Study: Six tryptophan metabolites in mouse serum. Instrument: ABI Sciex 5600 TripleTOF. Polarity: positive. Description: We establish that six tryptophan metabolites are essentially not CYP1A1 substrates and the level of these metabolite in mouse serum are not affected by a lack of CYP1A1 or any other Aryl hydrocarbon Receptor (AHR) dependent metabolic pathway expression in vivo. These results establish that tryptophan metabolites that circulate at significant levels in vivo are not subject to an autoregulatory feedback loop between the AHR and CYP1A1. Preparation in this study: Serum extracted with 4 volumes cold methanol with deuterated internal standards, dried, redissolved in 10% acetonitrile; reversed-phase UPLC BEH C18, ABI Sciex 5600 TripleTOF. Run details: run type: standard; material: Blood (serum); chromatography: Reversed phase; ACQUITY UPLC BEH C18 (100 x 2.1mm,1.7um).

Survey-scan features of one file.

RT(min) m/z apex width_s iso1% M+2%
4.06 400.1691 1.2e2 21 - -
4.06 385.3132 1.2e2 16 - -
4.06 213.0740 1.1e2 16 - -
4.06 355.1125 9.7e1 36 - -
4.06 56.1552 9.7e1 13 - -
4.06 234.0964 9.2e1 57 - -
4.06 235.1667 9.2e1 18 - -
4.06 218.9264 7.6e1 18 - -
4.06 313.8792 7.6e1 18 - -
4.06 207.1044 7.4e1 36 - -
4.06 141.0924 7.2e1 16 - -
4.06 223.9066 6.4e1 23 - -
4.06 295.0913 5.9e1 31 - -
4.10 315.1548 1.0e2 13 - -
4.10 193.9198 9.9e1 44 - -
4.10 294.8625 9.1e1 60 - -
4.10 111.9676 8.8e1 23 - -
4.10 304.8900 8.7e1 18 - -
4.10 372.1356 6.4e1 23 - -
4.10 125.9642 6.0e1 88 - -
4.10 213.9213 4.4e1 18 - -
4.10 90.4883 3.2e1 23 - -
4.15 181.0850 2.1e2 13 - -
4.15 82.9961 1.8e2 381 - -
4.15 309.2047 1.7e2 47 - -
4.15 313.1418 1.4e2 18 - -
4.15 275.1615 7.1e1 114 - -
4.15 174.9532 5.8e1 41 - -
4.15 120.9680 3.7e1 31 - -
4.19 190.0496 6.8e2 10 - -
4.19 332.2793 8.2e1 34 - -
4.19 193.1208 6.3e1 31 - -
4.23 291.8616 4.3e1 13 - -
4.23 183.9258 4.3e1 31 - -
4.23 191.9336 4.2e1 18 - -
4.28 114.0905 4.2e2 10 - -
4.28 221.1536 5.3e1 18 - -
4.28 437.3458 3.5e1 13 - -
4.28 171.1478 2.5e1 26 - -
4.28 110.0599 2.1e1 16 - -
4.32 185.1149 2.8e2 10 - -
4.32 257.1461 1.7e2 78 - -
4.32 184.9247 6.2e1 28 - -
4.32 139.9872 6.2e1 44 - -
4.32 292.1026 5.8e1 52 - -
4.32 138.9710 5.3e1 52 - -
4.32 169.0888 5.1e1 21 - -
4.32 216.0985 2.5e1 21 - -
4.36 215.0870 4.6e1 52 - -
4.36 206.9496 4.2e1 21 - -
4.36 253.1773 3.9e1 26 - -
4.36 140.9597 3.9e1 41 - -
4.36 90.5063 3.8e1 78 - -
4.36 283.8254 3.6e1 28 - -
4.36 193.0851 3.5e1 26 - -
4.36 295.8524 3.1e1 21 - -
4.36 115.9400 2.8e1 23 - -
4.36 284.8326 2.5e1 18 - -
4.40 156.0419 1.3e2 26 - -
4.40 393.2973 1.2e2 26 - -
4.40 341.0933 9.8e1 26 - -
4.40 274.0921 6.9e1 34 - -
4.40 313.9040 4.6e1 57 - -
4.45 225.1093 9.7e1 16 - -
4.45 167.9151 8.0e1 26 - -
4.45 278.0746 7.1e1 13 - -
4.45 304.8927 3.4e1 23 - -
4.49 258.1482 4.1e1 26 - -
4.53 328.2330 3.9e2 10 - -
4.53 336.1279 1.4e2 28 - -
4.53 226.9514 1.3e2 10 - -
4.53 256.0801 9.1e1 31 - -
4.53 371.0986 8.4e1 47 - -
4.53 136.1122 5.9e1 41 - -
4.53 101.9632 4.9e1 23 - -
4.53 195.1193 4.6e1 21 - -
4.58 250.1868 4.5e1 23 - -
4.58 251.1634 3.0e1 21 - -
4.62 207.0625 1.2e2 13 - -
4.66 223.0951 1.5e2 18 - -
4.66 249.1854 1.4e2 60 - -
4.66 110.9599 9.3e1 36 - -
4.66 348.8866 8.9e1 47 - -
4.66 129.0522 8.3e1 23 - -
4.66 125.9864 6.0e1 21 - -
4.66 183.1000 6.0e1 23 - -
4.66 226.9071 5.8e1 39 - -
4.66 310.2083 4.5e1 31 - -
4.66 116.9725 3.1e1 31 - -
4.71 130.1582 4.8e2 10 - -
4.71 182.9616 1.9e2 39 - -
4.71 185.0800 1.5e2 13 - -
4.71 436.3400 1.3e2 39 - -
4.71 332.0956 1.1e2 23 - -
4.71 143.0796 8.5e1 39 - -
4.71 80.0492 5.7e1 78 - -
4.71 375.8552 5.2e1 26 - -
4.71 117.9590 4.8e1 44 - -
4.71 150.9293 3.3e1 26 - -
4.71 83.0589 3.2e1 23 - -
4.75 161.0957 2.0e2 13 - -
4.75 279.0938 1.8e2 62 - -
4.75 356.2791 1.5e2 18 - -
4.75 313.9068 1.5e2 16 - -
4.75 519.1372 1.4e2 23 - -
4.75 371.1030 1.4e2 31 - -
4.75 154.9675 1.2e2 13 - -
4.75 285.8803 1.1e2 18 - -
4.75 336.1249 1.1e2 16 - -
4.75 363.0761 9.6e1 39 - -
4.75 241.8851 9.5e1 31 - -
4.75 77.3426 9.4e1 18 - -
4.75 327.0811 7.8e1 28 - -
4.75 56.1549 6.4e1 10 - -
4.75 234.9432 6.0e1 49 - -
4.75 257.2460 6.0e1 26 - -
4.75 186.9801 4.9e1 23 - -
4.75 89.5067 4.7e1 88 - -
4.75 56.0489 4.0e1 34 - -
4.79 386.1487 9.7e1 26 - -
4.79 209.0772 6.7e1 21 - -
4.79 123.0545 6.5e1 34 - -
4.84 241.2541 3.9e1 23 - -
4.84 313.8823 3.5e1 10 - -
4.84 125.0942 3.3e1 26 - -
4.88 279.1533 6.2e1 18 - -
4.88 199.0938 5.8e1 23 - -
4.88 211.0940 5.0e1 31 - -
4.88 187.9227 4.9e1 13 - -
4.88 292.1030 4.8e1 23 - -
4.88 88.0757 4.0e1 36 - -
4.88 209.9419 4.0e1 21 - -
4.88 144.0667 3.9e1 26 - -
4.88 185.9240 3.4e1 10 - -
4.92 359.2038 8.0e1 60 - -
4.92 445.1179 5.6e1 60 - -
4.92 209.9445 5.4e1 41 - -
4.92 178.1219 4.4e1 44 - -
4.97 213.1098 9.5e1 57 - -
4.97 215.0875 7.7e1 16 - -
4.97 327.0772 5.6e1 31 - -
4.97 298.2343 5.6e1 21 - -
4.97 184.9221 5.2e1 28 - -
4.97 179.1057 4.2e1 18 - -
4.97 273.8915 3.7e1 23 - -
4.97 135.9249 3.7e1 28 - -
5.01 385.3141 6.7e1 18 - -
5.05 363.1627 2.6e2 8 - -
5.05 336.1297 1.3e2 23 - -
5.05 280.0930 8.2e1 31 - -
5.05 259.1179 7.6e1 10 - -
5.05 234.0982 7.0e1 18 - -
5.05 192.9333 6.6e1 16 - -
5.05 290.8620 6.5e1 16 - -
5.05 87.9235 5.5e1 54 - -
5.05 195.1224 5.4e1 13 - -
5.05 331.2074 4.9e1 18 - -
5.05 181.9268 4.4e1 23 - -
5.05 116.1054 4.4e1 31 - -
5.05 111.0427 4.2e1 21 - -
5.05 331.8114 4.0e1 16 - -
5.05 349.0641 3.4e1 18 - -
5.10 160.9635 6.5e1 62 - -
5.10 219.1741 4.9e1 21 - -
5.10 228.0828 3.8e1 23 - -
5.10 223.9077 3.7e1 16 - -
5.14 393.2975 1.1e2 41 - -
5.14 301.8506 4.7e1 18 - -
5.14 218.9267 4.4e1 26 - -
5.14 333.0974 3.9e1 31 - -
5.18 171.0988 1.6e2 18 - -
5.18 240.0936 3.8e1 26 - -
5.18 223.9892 3.0e1 36 - -
5.22 207.0999 5.3e1 26 - -
5.22 256.0773 4.9e1 21 - -
5.27 253.9099 9.4e1 16 - -
5.27 137.9631 7.7e1 18 - -
5.27 187.0688 5.0e1 13 - -
5.27 177.9142 3.4e1 23 - -
5.31 310.1127 1.5e2 54 - -
5.31 138.9775 1.4e2 10 - -
5.31 183.0727 1.3e2 16 - -
5.31 131.9679 1.1e2 26 - -
5.31 303.8847 9.9e1 73 - -
5.31 356.2807 9.4e1 36 - -
5.31 123.0799 6.8e1 41 - -
5.31 141.0900 5.6e1 23 - -
5.31 140.9595 5.6e1 16 - -
5.31 74.0596 2.4e1 21 - -
5.35 392.2855 2.1e2 23 - -
5.35 195.1003 1.5e2 13 - -
5.35 226.9533 1.4e2 16 - -
5.35 100.9556 1.2e2 21 - -
5.35 361.2363 1.1e2 31 - -
5.35 77.3423 8.9e1 16 - -
5.35 67.0212 6.8e1 16 - -
5.35 311.8791 6.1e1 21 - -
5.35 225.1100 5.7e1 28 - -
5.35 153.1279 5.6e1 26 - -
5.35 83.4971 4.4e1 26 - -
